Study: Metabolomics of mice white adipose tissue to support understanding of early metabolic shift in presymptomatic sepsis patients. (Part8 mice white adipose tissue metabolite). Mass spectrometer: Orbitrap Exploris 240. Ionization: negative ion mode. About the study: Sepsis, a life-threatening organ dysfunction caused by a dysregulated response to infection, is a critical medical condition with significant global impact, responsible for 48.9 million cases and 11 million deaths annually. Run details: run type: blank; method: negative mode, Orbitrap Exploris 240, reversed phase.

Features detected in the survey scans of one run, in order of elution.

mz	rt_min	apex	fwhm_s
210.884	1.07	6.1e4	5
176.961	1.07	3.3e4	5
258.916	1.08	1.1e5	4
396.891	1.08	7.8e4	2
203.906	1.08	7.5e4	3
242.944	1.08	3.4e4	3
334.911	1.09	4.8e4	3
299.919	1.09	2.7e4	7
143.884	1.11	1.1e5	5
123.878	1.11	9.8e4	5
140.917	1.11	6.9e4	4
232.924	1.11	6.6e4	4
102.957	1.11	6.0e4	4
138.860	1.11	6.0e4	5
384.862	1.11	3.4e4	3
149.887	1.11	3.0e4	6
230.766	1.11	2.7e4	9
122.907	1.11	2.7e4	4
165.844	1.12	1.1e5	2
172.868	1.12	9.4e4	8
128.878	1.12	9.4e4	8
183.848	1.12	9.3e4	3
119.907	1.12	6.7e4	3
185.845	1.12	6.3e4	5
232.764	1.12	6.3e4	6
310.902	1.12	4.9e4	4
234.761	1.12	4.7e4	6
179.842	1.12	4.6e4	3
203.844	1.12	4.0e4	2
370.868	1.12	3.8e4	4
292.891	1.12	3.7e4	4
211.831	1.12	2.6e4	3
217.850	1.13	1.2e5	3
306.938	1.13	1.0e5	3
158.847	1.13	1.0e5	3
222.842	1.13	9.2e4	3
299.772	1.13	7.5e4	3
325.862	1.13	6.9e4	3
166.833	1.13	6.7e4	3
177.903	1.13	5.3e4	3
